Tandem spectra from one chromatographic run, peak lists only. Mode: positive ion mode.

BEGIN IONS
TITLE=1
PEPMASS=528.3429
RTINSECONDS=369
107.086 11
135.116 14
147.117 12
154.050 10
161.132 14
201.164 15
215.179 16
229.159 14
236.091 30
321.257 25
339.268 51
340.273 12
492.311 100
493.315 32
END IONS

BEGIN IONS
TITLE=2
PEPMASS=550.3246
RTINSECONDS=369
297.259 3
339.267 3
397.272 3
492.310 10
514.300 9
532.303 100
533.307 37
534.311 5
548.271 11
END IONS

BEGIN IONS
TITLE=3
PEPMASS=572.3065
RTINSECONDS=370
339.284 99
368.960 90
485.226 84
529.307 91
536.268 90
554.282 100
555.293 96
570.273 84
END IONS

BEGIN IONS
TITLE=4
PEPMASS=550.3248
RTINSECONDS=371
109.102 3
215.179 3
244.179 3
339.266 4
397.267 3
492.314 6
493.319 3
504.272 3
514.290 7
530.293 3
532.303 100
533.308 49
534.308 5
548.266 8
END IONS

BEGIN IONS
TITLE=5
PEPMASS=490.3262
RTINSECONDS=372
93.071 7
95.084 7
119.086 5
121.102 5
135.118 11
136.037 7
147.116 8
216.141 6
242.116 11
326.247 8
354.245 47
355.243 9
372.253 100
373.257 26
END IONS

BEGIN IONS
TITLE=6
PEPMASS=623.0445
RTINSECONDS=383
289.943 5
311.948 6
331.952 12
351.960 6
393.971 15
413.975 13
415.976 9
455.986 15
475.996 18
477.990 39
478.992 5
540.006 100
541.009 13
558.016 34
END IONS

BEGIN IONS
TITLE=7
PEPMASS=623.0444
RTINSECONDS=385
331.956 6
351.961 9
393.970 15
395.965 5
413.982 12
415.977 10
455.987 13
457.984 6
475.993 17
477.991 46
540.007 100
541.008 15
558.018 33
559.027 7
END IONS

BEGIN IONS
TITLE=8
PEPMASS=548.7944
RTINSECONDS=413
521.233 97
528.626 100
END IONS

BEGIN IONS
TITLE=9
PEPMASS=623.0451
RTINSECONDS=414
351.961 10
352.939 4
371.968 5
393.970 27
413.976 15
415.975 11
455.993 17
475.993 27
477.989 35
540.005 100
541.004 9
558.014 38
END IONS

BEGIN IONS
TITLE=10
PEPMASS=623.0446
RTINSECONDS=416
125.991 8
289.945 6
331.963 9
351.963 6
393.970 12
413.979 9
415.970 15
455.986 14
475.992 22
477.989 27
540.007 100
541.008 10
558.018 35
559.016 6
END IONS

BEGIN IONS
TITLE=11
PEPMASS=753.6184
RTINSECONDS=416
135.118 6
149.131 6
195.139 8
205.192 4
209.154 5
223.167 5
249.182 6
263.200 9
323.272 18
341.285 13
359.295 100
360.297 23
361.299 5
557.262 4
END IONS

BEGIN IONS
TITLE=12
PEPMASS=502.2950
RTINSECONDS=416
109.099 3
397.243 25
398.248 6
399.249 2
415.251 66
416.255 12
433.262 68
434.265 18
435.273 4
438.052 2
451.274 100
452.275 29
453.287 6
469.292 3
END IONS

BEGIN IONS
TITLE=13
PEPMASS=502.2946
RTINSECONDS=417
222.994 4
383.209 5
397.242 24
398.243 10
415.251 56
416.252 21
433.259 77
434.263 11
435.270 7
451.274 100
452.265 12
453.284 7
499.347 5
END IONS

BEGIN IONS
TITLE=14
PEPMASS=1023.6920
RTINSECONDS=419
323.280 3
341.285 8
342.288 2
494.272 3
494.327 86
495.329 23
496.336 7
512.337 100
513.342 35
514.345 12
END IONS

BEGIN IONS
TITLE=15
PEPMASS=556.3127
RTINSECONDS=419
358.217 18
512.312 100
513.322 34
553.288 19
END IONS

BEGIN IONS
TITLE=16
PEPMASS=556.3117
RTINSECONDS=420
310.887 56
328.093 58
342.283 60
464.908 53
508.307 69
512.308 91
513.328 58
513.370 55
553.289 94
554.279 100
END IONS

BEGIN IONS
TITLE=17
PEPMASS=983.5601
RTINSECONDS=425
983.361 2
983.541 100
END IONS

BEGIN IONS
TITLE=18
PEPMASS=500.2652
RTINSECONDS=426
253.105 52
429.715 61
486.272 100
498.302 70
END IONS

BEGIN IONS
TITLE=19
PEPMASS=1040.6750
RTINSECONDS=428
342.184 18
489.253 18
602.336 38
700.486 27
715.424 55
716.419 27
828.492 53
829.504 22
927.584 49
928.575 22
941.589 100
942.584 44
943.588 21
1013.666 20
END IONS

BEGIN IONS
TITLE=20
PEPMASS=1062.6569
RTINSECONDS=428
226.957 53
639.476 74
692.120 56
822.400 80
935.489 100
936.538 62
1041.667 53
END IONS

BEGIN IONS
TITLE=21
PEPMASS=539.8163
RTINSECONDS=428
295.151 30
345.225 25
357.229 91
418.294 100
421.228 25
476.276 31
480.271 44
509.166 53
525.810 35
537.309 26
END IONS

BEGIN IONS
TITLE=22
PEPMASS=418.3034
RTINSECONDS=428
83.086 11
95.086 11
97.102 12
108.045 20
136.040 100
152.034 28
154.050 23
204.068 13
232.097 19
246.113 13
321.210 12
339.219 54
357.235 34
400.284 20
END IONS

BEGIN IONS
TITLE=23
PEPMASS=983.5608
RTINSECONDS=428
345.231 67
375.246 29
639.493 27
661.471 20
683.455 100
684.451 34
687.451 19
917.566 21
END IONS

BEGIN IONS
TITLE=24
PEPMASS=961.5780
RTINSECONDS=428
345.237 4
358.213 4
471.297 3
603.347 3
657.471 5
658.463 6
661.469 100
662.471 37
663.473 8
667.491 12
715.436 7
815.501 4
934.574 4
961.571 13
END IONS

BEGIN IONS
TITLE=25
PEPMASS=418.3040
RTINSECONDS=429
83.085 12
108.044 13
134.024 14
136.040 100
152.035 28
154.052 24
180.029 16
204.066 11
232.095 23
321.210 10
339.218 26
357.229 18
400.282 9
418.298 10
END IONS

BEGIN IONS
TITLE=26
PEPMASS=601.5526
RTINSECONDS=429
97.101 13
135.117 15
139.112 14
149.132 13
153.127 20
157.122 13
163.148 17
167.143 16
247.242 63
248.246 17
265.253 100
266.255 18
283.263 91
284.267 19
END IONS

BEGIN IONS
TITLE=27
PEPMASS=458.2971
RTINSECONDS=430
123.117 14
165.092 28
321.207 17
339.222 95
340.223 39
357.232 100
358.245 15
375.239 19
440.279 47
END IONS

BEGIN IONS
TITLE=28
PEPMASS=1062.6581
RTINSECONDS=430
345.239 37
578.266 49
692.338 36
758.549 53
760.557 54
774.522 44
935.500 100
END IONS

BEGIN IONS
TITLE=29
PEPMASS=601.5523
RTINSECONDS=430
135.115 19
149.132 29
153.125 17
163.151 17
167.144 21
181.158 19
195.174 23
199.167 14
209.191 22
247.242 78
248.245 14
265.255 76
283.265 100
284.266 20
END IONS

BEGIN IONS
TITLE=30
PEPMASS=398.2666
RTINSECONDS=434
160.922 6
189.004 5
199.028 5
259.121 6
295.194 6
321.210 41
322.209 7
339.222 100
340.225 16
341.263 6
355.194 12
357.232 63
358.231 14
375.245 26
END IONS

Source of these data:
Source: Homo sapiens
Mass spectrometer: maXis
Preparation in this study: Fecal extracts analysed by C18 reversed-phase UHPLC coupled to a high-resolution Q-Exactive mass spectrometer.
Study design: Untargeted metabolomics of human fecal samples from people with inflammatory bowel disease (Crohn's disease, ulcerative colitis) and healthy people, to relate metabolite profiles to disease group and severity. Runs include extraction blanks, no-injection blanks and standard mixes.
Material: feces
Clinical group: ulcerative colitis
Study: IBD Severity Part 2 Human Samples
